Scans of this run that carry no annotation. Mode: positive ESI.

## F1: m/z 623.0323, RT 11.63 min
m/z	269.9348	289.9415	309.9493	331.9575	333.9497	351.9583	353.9537	354.9483	371.9673	373.9662	393.9664	395.9654	413.9788	415.9725	455.9866	457.9797	475.9936	477.9895	540.0050	541.0094	558.0178	623.0297
rel_int	7	10	9	14	8	13	8	6	7	7	30	11	15	12	17	14	25	30	54	14	13	100

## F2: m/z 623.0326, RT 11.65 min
m/z	269.9356	289.9393	290.9265	291.9343	309.9482	311.9431	331.9533	351.9576	393.9729	413.9767	414.9650	415.9708	416.9574	433.9789	455.9869	457.9839	475.9911	477.9858	540.0043	541.0079	558.0150	623.0311
rel_int	13	11	9	11	10	9	24	15	37	25	10	23	11	9	25	14	25	34	91	9	32	100

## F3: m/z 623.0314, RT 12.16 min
m/z	269.9374	289.9457	290.0027	290.9246	309.9512	329.9598	331.9521	333.9506	349.9792	351.9576	353.9560	393.9688	413.9721	415.9756	455.9864	457.9816	475.9923	477.9878	494.0060	540.0075	558.0201	623.0336
rel_int	16	36	15	20	15	18	30	20	21	25	19	47	21	24	16	15	43	55	14	86	62	100

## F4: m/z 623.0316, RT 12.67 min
m/z	250.9108	274.9309	285.9536	287.9475	289.9452	290.9238	331.9518	349.9645	351.9626	353.9561	393.9718	395.9669	413.9758	415.9734	455.9867	475.9934	477.9911	478.9871	479.9734	540.0056	558.0192	623.0322
rel_int	10	10	11	22	14	19	17	13	11	13	20	17	22	19	23	40	33	10	11	72	35	100

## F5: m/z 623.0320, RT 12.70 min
m/z	245.9379	247.9343	287.9472	289.9441	290.9326	311.9464	329.9544	331.9541	351.9606	352.9426	371.9652	393.9663	413.9776	415.9689	416.9636	455.9870	475.9924	477.9913	478.9888	540.0070	558.0112	623.0306
rel_int	12	12	22	14	12	13	12	28	32	16	14	48	16	11	11	36	21	50	21	91	19	100

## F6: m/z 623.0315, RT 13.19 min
m/z	245.9363	274.9333	287.9473	288.9326	289.9465	311.9505	331.9561	371.9678	373.9629	393.9713	394.9673	413.9771	415.9735	455.9872	457.9745	475.9926	477.9888	494.0048	540.0085	541.0138	558.0149	623.0322
rel_int	22	13	14	13	21	18	28	13	15	56	14	19	27	48	18	55	59	16	100	15	35	95

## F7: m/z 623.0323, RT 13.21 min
m/z	125.9937	204.9755	248.9784	269.9355	287.9495	289.9434	291.9381	331.9536	333.9483	351.9604	393.9718	395.9622	411.9807	413.9753	415.9745	455.9900	475.9934	477.9891	540.0058	541.0074	558.0196	623.0320
rel_int	13	11	15	14	13	10	10	26	11	20	39	10	11	23	21	32	23	35	80	13	36	100

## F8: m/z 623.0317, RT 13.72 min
m/z	247.9313	267.9382	269.9379	289.9407	329.9575	331.9544	336.9447	351.9651	353.9553	373.9718	393.9705	395.9641	413.9775	415.9762	455.9865	475.9973	477.9893	519.9966	540.0056	541.0049	558.0186	623.0322
rel_int	10	13	13	9	17	15	10	9	10	10	33	10	19	19	30	20	36	10	70	15	34	100

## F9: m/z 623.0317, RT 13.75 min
m/z	245.9396	287.9497	290.9300	291.9420	292.9210	331.9564	333.9508	334.9412	351.9585	373.9625	393.9709	413.9741	415.9711	455.9898	457.9812	475.9922	477.9879	540.0049	541.0085	558.0158	559.0223	623.0328
rel_int	10	12	10	12	13	24	11	9	11	13	12	25	26	26	12	27	30	100	19	27	10	71

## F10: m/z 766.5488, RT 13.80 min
m/z	109.1003	135.1178	195.0034	265.2527	311.2574	575.5042	576.5062	577.5125	578.5192
rel_int	4	7	7	6	8	100	39	27	10

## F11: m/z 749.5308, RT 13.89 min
m/z	239.2327	285.2412	313.2705	563.5037	564.5061	575.5022	576.5045	577.5164
rel_int	6	5	7	100	14	12	8	18

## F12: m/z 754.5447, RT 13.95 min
m/z	95.0865	184.0743	195.0014	233.2275	239.2368	313.2740	325.2733	563.5033	564.5048	565.5033
rel_int	6	6	12	5	4	5	11	100	37	7

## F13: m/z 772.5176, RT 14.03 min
m/z	176.9929	195.0025	577.5137	578.5227	579.5220	580.5311	769.4949	772.5178
rel_int	5	100	13	11	13	8	5	31

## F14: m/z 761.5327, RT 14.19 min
m/z	95.0844	121.1019	135.1184	149.1321	163.1460	184.0734	195.0020	265.2518	313.2763	339.2904	575.5058	576.5092	577.5179	589.5182	590.5220	591.5296	758.5709	759.5118	759.5753
rel_int	5	6	6	5	8	42	6	7	7	6	55	16	100	16	6	7	21	6	10

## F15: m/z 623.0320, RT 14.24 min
m/z	186.9601	206.9712	245.9360	248.9788	269.9377	289.9438	291.9340	329.9612	331.9505	351.9559	393.9691	413.9758	415.9737	455.9870	457.9861	475.9941	477.9908	540.0059	541.0095	542.0150	558.0175	623.0333
rel_int	13	12	10	11	14	12	14	11	21	24	42	19	16	43	20	52	46	88	12	12	43	100

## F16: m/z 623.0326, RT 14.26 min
m/z	125.9915	267.9454	269.9424	288.9312	289.9432	311.9462	331.9565	333.9457	351.9622	371.9685	373.9650	393.9707	395.9642	413.9804	415.9790	455.9891	475.9910	477.9892	540.0071	541.0115	558.0166	623.0323
rel_int	12	9	9	11	15	12	11	10	17	12	11	21	9	13	12	29	23	41	85	12	28	100

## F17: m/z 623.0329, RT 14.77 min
m/z	125.9904	269.9376	287.9470	289.9445	290.0034	329.9569	331.9524	351.9597	353.9510	373.9617	393.9695	413.9756	415.9715	455.9870	457.9826	475.9949	477.9892	478.9693	540.0055	541.0071	558.0151	623.0311
rel_int	10	14	10	16	10	12	27	13	12	11	44	20	10	33	14	29	45	9	100	15	27	79

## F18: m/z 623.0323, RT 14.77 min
m/z	245.9411	289.9459	290.9290	329.9586	331.9551	349.9652	351.9591	352.9455	353.9580	373.9643	393.9709	413.9772	415.9751	455.9883	457.9841	475.9944	477.9899	478.9901	540.0055	541.0073	558.0174	623.0318
rel_int	11	15	9	9	20	8	18	10	9	10	33	25	18	24	12	26	60	8	100	13	38	87

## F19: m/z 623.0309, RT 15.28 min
m/z	125.9934	267.9384	274.9310	287.9489	289.9438	291.9393	331.9534	351.9621	353.9523	393.9705	395.9679	411.9814	413.9775	415.9743	455.9886	457.9858	475.9948	477.9879	540.0068	541.0089	558.0167	623.0336
rel_int	11	11	10	13	16	13	23	12	13	34	12	10	22	14	20	10	34	62	82	16	35	100

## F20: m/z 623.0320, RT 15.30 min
m/z	125.9920	204.9770	269.9379	289.9452	309.9526	311.9473	331.9559	351.9609	353.9553	393.9707	395.9679	411.9800	413.9782	415.9714	455.9882	457.9869	475.9914	477.9882	540.0062	541.0056	558.0137	623.0319
rel_int	9	10	21	16	8	8	20	13	8	29	10	10	28	30	25	9	42	45	100	12	32	100

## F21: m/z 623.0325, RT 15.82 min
m/z	254.9240	269.9380	287.9463	290.9289	311.9484	331.9521	351.9627	373.9652	393.9718	411.9828	413.9768	414.9662	415.9735	455.9877	457.9858	475.9929	477.9892	478.9873	540.0059	541.0085	558.0185	623.0320
rel_int	14	10	12	11	14	26	11	12	28	9	27	9	28	40	11	33	49	10	95	17	40	100

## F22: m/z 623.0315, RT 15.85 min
m/z	247.9359	269.9356	289.9438	290.9279	309.9532	311.9496	329.9570	331.9502	349.9642	351.9612	393.9696	413.9772	415.9696	455.9864	457.9818	475.9915	477.9875	478.9910	540.0054	541.0076	558.0165	623.0305
rel_int	11	13	17	12	14	15	14	23	10	11	47	33	17	30	13	46	40	13	83	15	36	100

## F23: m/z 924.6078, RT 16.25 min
m/z	162.0760	353.3013	589.5190	591.5273	790.0016	922.0124	922.6016	923.0100	924.6037
rel_int	14	5	18	5	7	100	16	35	6

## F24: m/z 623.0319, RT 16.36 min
m/z	204.9756	269.9346	274.9361	289.9447	290.9279	329.9594	331.9513	351.9577	353.9556	393.9708	413.9780	415.9724	455.9863	457.9854	475.9924	476.9940	477.9883	478.9771	540.0064	541.0079	558.0180	623.0317
rel_int	13	15	11	11	16	12	21	18	12	57	30	16	30	13	28	13	44	10	100	13	50	91

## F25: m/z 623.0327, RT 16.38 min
m/z	269.9373	289.9396	331.9525	332.9617	351.9584	353.9574	373.9645	393.9713	395.9721	413.9785	414.9668	415.9743	455.9862	457.9908	475.9929	477.9898	494.0015	540.0070	541.0072	558.0138	559.0190	623.0319
rel_int	18	12	35	12	24	13	13	31	22	20	12	29	24	16	49	46	15	90	22	27	13	100

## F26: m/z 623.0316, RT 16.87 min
m/z	269.9371	289.9428	291.9410	331.9576	336.9471	351.9604	371.9702	393.9717	413.9766	414.9709	415.9711	455.9871	457.9822	475.9963	477.9884	478.9910	495.9906	540.0049	541.0084	558.0175	559.0259	623.0323
rel_int	20	15	13	23	9	12	10	22	15	10	27	20	9	51	46	9	9	89	9	33	8	100

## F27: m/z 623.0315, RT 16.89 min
m/z	208.9657	268.9878	269.9358	274.9313	289.9442	291.9353	309.9474	331.9547	352.9415	373.9646	393.9707	413.9778	415.9718	455.9859	457.9813	475.9938	477.9886	493.9917	540.0054	541.0084	558.0145	623.0326
rel_int	8	11	12	9	16	8	8	20	10	10	29	29	17	23	21	41	25	9	80	17	21	100

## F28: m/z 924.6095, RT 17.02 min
m/z	162.0768	355.0696	589.5227	590.5242	789.9882	922.0088	922.6044	923.0120
rel_int	11	6	8	5	10	100	7	22

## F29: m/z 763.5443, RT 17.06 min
m/z	121.1001	239.2365	265.2551	313.2739	575.5026	577.5183	578.5226	579.5245	760.4891
rel_int	4	6	7	8	11	100	26	5	8

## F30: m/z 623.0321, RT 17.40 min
m/z	186.9659	248.9798	269.9366	289.9456	290.9273	331.9552	351.9591	352.9486	353.9543	371.9674	393.9696	395.9658	413.9768	415.9713	455.9900	475.9944	477.0001	477.9904	540.0051	541.0078	558.0163	623.0304
rel_int	8	8	13	15	12	20	22	8	13	10	27	8	27	25	37	36	10	43	100	13	35	100

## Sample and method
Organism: Pseudomonas aeruginosa
Mass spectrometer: maXis 4G
Run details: material: microbial isolate extract
Title: Subset of metabolome from diseased human lung for protocol example
MassIVE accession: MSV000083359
